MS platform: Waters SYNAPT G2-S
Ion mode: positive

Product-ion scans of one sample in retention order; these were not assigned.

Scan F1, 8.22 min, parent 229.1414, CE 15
mz;Rel. Int.
188.1445;1.000
203.1229;0.914
101.0441;0.674
170.0700;0.674

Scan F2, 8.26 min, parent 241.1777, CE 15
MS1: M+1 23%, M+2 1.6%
mz;Rel. Int.
222.1154;1.000
167.1288;0.931
225.1495;0.586
184.8913;0.483

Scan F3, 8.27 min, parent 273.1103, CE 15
mz;Rel. Int.
173.1292;1.000
131.0862;0.820
228.0682;0.772

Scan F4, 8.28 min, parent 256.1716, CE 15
mz;Rel. Int.
106.0406;1.000

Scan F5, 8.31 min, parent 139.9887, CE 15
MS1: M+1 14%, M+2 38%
mz;Rel. Int.
130.5945;1.000
119.8815;0.513
103.3388;0.408
137.2918;0.382
124.8113;0.368
126.6359;0.355
111.4602;0.316
133.5705;0.276
116.4326;0.271
107.3740;0.261
108.0930;0.237
129.1183;0.224
119.8090;0.184

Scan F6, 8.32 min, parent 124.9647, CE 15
mz;Rel. Int.
124.0892;1.000

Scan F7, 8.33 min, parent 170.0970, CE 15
mz;Rel. Int.
131.5564;1.000
170.0944;0.575

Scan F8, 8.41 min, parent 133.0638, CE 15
mz;Rel. Int.
126.9579;1.000
117.9609;0.905
100.9563;0.727
125.9699;0.682

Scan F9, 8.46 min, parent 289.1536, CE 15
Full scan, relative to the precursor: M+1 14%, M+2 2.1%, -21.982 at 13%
mz;Rel. Int.
279.1333;1.000
277.8225;0.936
170.9191;0.551
251.1729;0.551
236.8900;0.500
280.7072;0.500
169.8756;0.474
213.1159;0.474
222.1064;0.474
145.1765;0.436
177.0825;0.397
214.8600;0.385
221.0188;0.372
230.1306;0.372
279.9284;0.372
198.8108;0.359
278.3230;0.359
128.8595;0.346
134.8571;0.333
244.8505;0.333
265.2609;0.308
259.7199;0.295
273.1181;0.295
143.0304;0.282
170.1862;0.282
195.2389;0.282
272.1649;0.282
103.0237;0.256

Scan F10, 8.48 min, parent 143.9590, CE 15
mz;Rel. Int.
105.9551;1.000

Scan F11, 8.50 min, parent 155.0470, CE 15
mz;Rel. Int.
115.9646;1.000

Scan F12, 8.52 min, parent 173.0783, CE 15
mz;Rel. Int.
133.0625;1.000
160.0845;0.597
117.0550;0.579
101.9009;0.526
161.0929;0.491
157.8005;0.474
102.9988;0.456
111.9603;0.421
120.0136;0.383
126.1205;0.380
129.8913;0.362
107.9018;0.351
128.9950;0.333
150.1962;0.333
153.9669;0.333
156.0171;0.333
150.8729;0.298
158.0596;0.298
115.8784;0.281
100.0533;0.263
116.8413;0.263
123.1399;0.263
163.1537;0.263
164.9813;0.246

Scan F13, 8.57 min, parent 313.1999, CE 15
mz;Rel. Int.
109.8773;1.000
253.1507;0.840
255.1581;0.840

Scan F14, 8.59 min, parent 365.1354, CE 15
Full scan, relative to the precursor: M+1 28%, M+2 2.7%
mz;Rel. Int.
365.1309;1.000
208.2261;0.963
280.7114;0.889
303.1131;0.639
244.7856;0.454
195.9558;0.398
330.3274;0.398
343.2577;0.398
283.2509;0.380
114.0745;0.370
293.0840;0.370
217.1945;0.361
280.9787;0.352
308.2057;0.352
249.8626;0.333
343.1956;0.333
156.0791;0.324
285.1601;0.315
326.3481;0.315
144.0726;0.296
241.7764;0.296
111.0168;0.287
126.0664;0.287
288.1337;0.278
328.1108;0.278
328.2785;0.278
230.0444;0.269
259.0725;0.269

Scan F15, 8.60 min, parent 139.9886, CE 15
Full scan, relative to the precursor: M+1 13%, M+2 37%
mz;Rel. Int.
121.2509;1.000
100.9579;0.500

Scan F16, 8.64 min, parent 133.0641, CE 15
mz;Rel. Int.
112.1245;1.000
100.9577;0.830
104.0524;0.643
115.1109;0.619
101.9610;0.571
115.9733;0.452
112.1523;0.447
105.0682;0.357
118.0203;0.357
121.0313;0.357

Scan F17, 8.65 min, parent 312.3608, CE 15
mz;Rel. Int.
312.3647;1.000
142.9652;0.680
287.7942;0.480
301.1205;0.480
268.1785;0.347
150.9873;0.280
303.8933;0.227
268.2999;0.200
154.0196;0.187
214.7526;0.187
242.1104;0.187

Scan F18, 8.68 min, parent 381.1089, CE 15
mz;Rel. Int.
265.9597;1.000
289.7440;0.923
342.0119;0.808
344.9564;0.808
366.1399;0.808
367.2283;0.808
345.8865;0.731
289.7043;0.654
272.2618;0.577
224.9990;0.539

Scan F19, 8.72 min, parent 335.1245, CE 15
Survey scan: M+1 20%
mz;Rel. Int.
335.1234;1.000
134.0968;0.783
215.8895;0.451
192.9262;0.379
276.8754;0.379

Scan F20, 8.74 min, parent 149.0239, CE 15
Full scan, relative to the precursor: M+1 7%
mz;Rel. Int.
120.0445;1.000
115.9655;0.659
122.0250;0.610
108.0680;0.455
124.9658;0.390

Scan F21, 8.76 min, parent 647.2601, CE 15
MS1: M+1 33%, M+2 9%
mz;Rel. Int.
257.1493;1.000
448.3510;1.000
335.1330;0.941
337.1065;0.824
311.0812;0.794
377.7031;0.706
174.9627;0.647
217.9217;0.647
327.2285;0.559
338.1331;0.500
354.8124;0.500
308.8956;0.471
335.1202;0.471
387.1440;0.471

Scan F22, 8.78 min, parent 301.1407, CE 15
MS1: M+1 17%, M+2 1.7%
mz;Rel. Int.
136.1272;1.000
253.0863;1.000
230.2101;0.860
252.7411;0.860
160.0790;0.840
220.2724;0.820
273.7029;0.800
219.2164;0.780
221.8938;0.760
152.1935;0.700
192.8264;0.700
107.0745;0.660
101.1408;0.600
189.1501;0.600
232.2707;0.600
129.0690;0.580
112.0259;0.560
240.1132;0.560
252.0293;0.560
129.1515;0.540
245.0758;0.540
257.0421;0.540
292.9667;0.540
176.8643;0.538
102.1165;0.520
223.1990;0.520
153.1623;0.500
155.8544;0.500

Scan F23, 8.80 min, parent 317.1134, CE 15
mz;Rel. Int.
123.9771;1.000
122.9765;0.805
150.9711;0.634
164.8729;0.561
172.9895;0.537
279.0550;0.537
196.9717;0.512
236.9726;0.463
166.9846;0.390
131.9240;0.366
185.8968;0.366
191.0051;0.366
298.6948;0.366

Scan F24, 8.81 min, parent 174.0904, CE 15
mz;Rel. Int.
133.0613;1.000
171.1506;0.861
155.0334;0.583
157.0408;0.527
105.0472;0.500
126.9646;0.417

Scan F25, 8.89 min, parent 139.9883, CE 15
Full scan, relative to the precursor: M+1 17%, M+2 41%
mz;Rel. Int.
110.8652;1.000
137.0965;0.881
126.9939;0.738
103.8955;0.619
124.0187;0.571
122.0706;0.428
123.9236;0.428
108.9695;0.381
133.8716;0.381
120.0935;0.357

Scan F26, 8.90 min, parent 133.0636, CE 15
mz;Rel. Int.
126.9619;1.000
106.0659;0.895

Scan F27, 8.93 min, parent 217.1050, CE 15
mz;Rel. Int.
116.0614;1.000
119.0864;0.967
143.0747;0.933
115.0571;0.833
128.0621;0.833
157.1011;0.799
184.1120;0.533

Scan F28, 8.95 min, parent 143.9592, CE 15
mz;Rel. Int.
136.0222;1.000
132.8345;0.954
107.0956;0.646
128.0892;0.629
128.9808;0.583
111.0503;0.560
122.8337;0.555
110.8617;0.513
112.9893;0.466
117.9514;0.466
124.0823;0.466
121.0958;0.417
126.9426;0.396
126.0208;0.350
136.1436;0.350
140.0078;0.350
102.0727;0.326

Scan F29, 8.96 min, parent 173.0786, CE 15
mz;Rel. Int.
132.0575;1.000
159.1180;1.000
173.0774;1.000
143.0776;0.750

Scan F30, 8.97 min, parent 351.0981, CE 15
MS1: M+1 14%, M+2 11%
mz;Rel. Int.
164.8745;1.000
295.7033;0.612
202.0784;0.531
179.0651;0.510
214.1008;0.469
230.1453;0.388
235.1008;0.388
342.4122;0.388
159.0811;0.367
115.0937;0.347
231.1497;0.306

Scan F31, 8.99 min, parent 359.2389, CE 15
mz;Rel. Int.
359.2377;1.000
193.1022;0.187
105.0496;0.180
196.8374;0.140
304.1787;0.133
149.1331;0.127
167.1101;0.113
203.9436;0.113
264.9250;0.113
171.1321;0.093

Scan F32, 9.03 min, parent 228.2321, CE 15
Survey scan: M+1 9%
mz;Rel. Int.
199.2239;1.000
228.2348;0.178
141.9817;0.088
101.9668;0.065
202.0783;0.062
162.1152;0.054
198.1012;0.047
100.9585;0.041

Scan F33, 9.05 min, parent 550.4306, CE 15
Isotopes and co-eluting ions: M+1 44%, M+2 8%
mz;Rel. Int.
177.0708;1.000
550.4285;0.836
166.0435;0.782
171.0857;0.782
465.2402;0.655
133.0774;0.618
402.2992;0.600
332.1701;0.527
418.3330;0.527
354.1250;0.509
155.0665;0.491
215.0950;0.473
161.0612;0.455
364.8900;0.455
446.7846;0.455
187.0625;0.436
224.9664;0.418
418.7839;0.418
366.8169;0.400
380.9613;0.400
159.0310;0.382
423.9115;0.382
508.1628;0.382
133.0134;0.345
370.3046;0.327
420.3339;0.327
466.4106;0.327
121.0174;0.309

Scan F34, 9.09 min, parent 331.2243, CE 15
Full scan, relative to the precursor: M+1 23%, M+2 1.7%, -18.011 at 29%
mz;Rel. Int.
310.7037;1.000
159.1713;0.838
331.2286;0.765
224.8858;0.735
214.0227;0.603
270.2096;0.603
244.2665;0.588
147.9729;0.574
211.8307;0.574
190.8964;0.559
277.1781;0.529
311.7960;0.529
155.9009;0.515
190.2070;0.515
217.9347;0.515
126.9354;0.485
321.2038;0.485
149.0867;0.456
157.8169;0.456
253.1517;0.456
111.9371;0.412
225.9229;0.412
179.8151;0.397
115.8987;0.382
153.0108;0.382
218.2776;0.382
310.0682;0.382
313.8629;0.368

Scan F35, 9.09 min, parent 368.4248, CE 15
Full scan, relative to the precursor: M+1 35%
mz;Rel. Int.
368.4231;1.000
165.9780;0.065
228.2177;0.058
337.7032;0.051
303.1533;0.044
338.0702;0.035
252.2306;0.034
260.2735;0.032
363.3101;0.032
252.1231;0.031
311.8877;0.030
161.1454;0.028
184.8902;0.028
332.1661;0.028
268.2601;0.027
210.0195;0.026
223.2574;0.026
117.0702;0.024
252.1438;0.024
329.7221;0.024
331.7058;0.023
186.9146;0.022
163.1099;0.021
246.9423;0.020
300.6730;0.020
351.9204;0.019

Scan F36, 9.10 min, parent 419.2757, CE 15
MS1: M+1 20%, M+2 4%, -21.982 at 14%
mz;Rel. Int.
419.2750;1.000
299.0728;0.618
307.9355;0.588
390.2275;0.588
355.7681;0.574
343.7229;0.559
199.0963;0.485
357.8779;0.441
275.9031;0.368
348.2793;0.368
400.7791;0.338
116.9615;0.323
308.1127;0.323
174.1848;0.309
407.1529;0.279
341.2621;0.250
121.0313;0.221
384.0633;0.221

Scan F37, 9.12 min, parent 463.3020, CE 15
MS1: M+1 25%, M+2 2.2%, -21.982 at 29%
mz;Rel. Int.
463.3015;1.000
399.0183;0.889
434.3700;0.178
222.9108;0.150
336.1684;0.122
208.0055;0.106
459.5421;0.094
455.4331;0.083
159.0149;0.078
335.0613;0.078

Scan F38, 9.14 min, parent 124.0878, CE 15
mz;Rel. Int.
115.8579;1.000
110.1224;0.481
103.8675;0.365
105.1257;0.357
101.0966;0.327
110.9903;0.289

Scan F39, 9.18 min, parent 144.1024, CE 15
mz;Rel. Int.
103.9557;1.000
144.1021;0.895

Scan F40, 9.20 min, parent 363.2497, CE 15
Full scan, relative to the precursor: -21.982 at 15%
mz;Rel. Int.
193.8770;1.000
307.2286;0.617
238.8080;0.468
188.0011;0.404
198.9947;0.362
151.0766;0.340
238.1671;0.319

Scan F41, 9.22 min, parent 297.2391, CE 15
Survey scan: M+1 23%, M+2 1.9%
mz;Rel. Int.
297.2393;1.000
278.1291;0.400
141.9314;0.391
258.1964;0.373
129.8987;0.336
199.8686;0.318
198.1273;0.300
278.3358;0.300
162.0623;0.282
190.1739;0.282
130.1467;0.273
259.9041;0.273
287.1559;0.273
151.8183;0.264
204.2621;0.264
274.8724;0.264
131.0541;0.245
215.1711;0.245
270.2036;0.245
127.0769;0.236
136.0604;0.236
252.0606;0.236
252.8419;0.236
280.7664;0.236
214.0662;0.227
223.9439;0.227
231.1205;0.227
254.7185;0.227

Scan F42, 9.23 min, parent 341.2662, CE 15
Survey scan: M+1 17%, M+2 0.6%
mz;Rel. Int.
341.2699;1.000
184.8809;0.255
177.9210;0.198
175.9298;0.172
321.3695;0.172
329.2678;0.172
158.9756;0.125
284.0246;0.120
333.7725;0.120
215.7474;0.104
309.8684;0.104
313.2235;0.104
193.9706;0.088
118.0883;0.078
143.1857;0.078

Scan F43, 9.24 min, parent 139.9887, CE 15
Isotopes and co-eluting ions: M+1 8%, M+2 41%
mz;Rel. Int.
122.0730;1.000

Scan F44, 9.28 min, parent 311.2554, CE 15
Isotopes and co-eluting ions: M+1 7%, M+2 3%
mz;Rel. Int.
311.2574;1.000
204.8447;0.929
140.0828;0.786
147.9584;0.643
291.2592;0.571
269.1089;0.529
105.0034;0.514
167.8406;0.514
278.9178;0.514
107.0571;0.486
132.9343;0.457
213.2624;0.457
297.2928;0.457
127.9408;0.443
197.0773;0.443
273.9673;0.414
180.0292;0.386
268.9715;0.386
158.0046;0.371
167.7991;0.371
202.9132;0.371
259.2168;0.371
149.0945;0.357
246.8722;0.357
144.1626;0.343
150.9255;0.343
176.1669;0.343
258.0552;0.343

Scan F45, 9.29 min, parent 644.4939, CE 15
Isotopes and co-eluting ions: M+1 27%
mz;Rel. Int.
148.0163;1.000
546.1624;0.780
481.8334;0.729
398.3694;0.678
391.3357;0.627
639.6587;0.627
397.1172;0.593
631.9708;0.593
330.8846;0.576
467.6514;0.559
502.5650;0.559
615.7587;0.525
231.1330;0.491
237.0320;0.458
355.9001;0.458
544.6550;0.458
602.4674;0.458
202.0783;0.441
246.9995;0.441
314.1636;0.424
176.1502;0.407
471.5265;0.407
424.2635;0.390
442.7881;0.390
481.0609;0.390
583.4300;0.390
301.8315;0.373
459.0919;0.373

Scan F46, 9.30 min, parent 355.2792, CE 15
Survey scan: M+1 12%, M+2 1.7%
mz;Rel. Int.
130.9470;1.000
140.1592;0.631
160.0824;0.526
328.2613;0.526
164.8730;0.500
355.2777;0.474
145.1019;0.395
211.0536;0.368

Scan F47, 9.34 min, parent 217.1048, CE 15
mz;Rel. Int.
217.1058;1.000
137.9250;0.796
159.0902;0.735
106.0630;0.612
132.0635;0.286

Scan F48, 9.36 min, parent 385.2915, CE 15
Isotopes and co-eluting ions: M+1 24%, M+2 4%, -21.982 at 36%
mz;Rel. Int.
385.2921;1.000
225.1418;0.058
283.7855;0.058
216.7593;0.051
159.2021;0.047
210.0572;0.044
249.8378;0.044
124.0233;0.043
152.9059;0.041
342.8024;0.041
320.0195;0.040
279.1209;0.039
293.3554;0.038
100.1067;0.037
324.6779;0.036
146.1419;0.035
266.7480;0.034
381.8835;0.034
157.0688;0.033
308.1208;0.033
196.8463;0.032
357.3363;0.032
103.0300;0.031
217.1872;0.031
150.1229;0.031
291.8769;0.031
345.1333;0.031
377.9474;0.031

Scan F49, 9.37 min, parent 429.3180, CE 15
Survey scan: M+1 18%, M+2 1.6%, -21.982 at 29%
mz;Rel. Int.
429.3139;1.000
429.3238;0.752
406.4503;0.368
151.1351;0.336
362.1029;0.303
300.7723;0.287
402.2950;0.287
239.2066;0.254
326.0732;0.237
340.0466;0.237
314.2192;0.229
416.9323;0.229
421.7238;0.221
134.0741;0.213
326.6635;0.213
252.7933;0.205
312.3331;0.197
412.3524;0.172
170.9477;0.164
158.9639;0.156
318.9420;0.147
338.0845;0.147
418.0428;0.147
187.1286;0.139
363.9875;0.131
378.2672;0.131
382.9167;0.131
216.8367;0.123

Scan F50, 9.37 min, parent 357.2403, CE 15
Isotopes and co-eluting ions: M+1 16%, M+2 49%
mz;Rel. Int.
315.2266;1.000
166.8672;0.758
261.8025;0.576
340.8503;0.455
132.0083;0.424

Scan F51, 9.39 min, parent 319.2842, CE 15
mz;Rel. Int.
171.8633;1.000
259.1121;0.882
184.8939;0.824
291.9146;0.794
310.2834;0.559
131.0817;0.441
293.1931;0.441
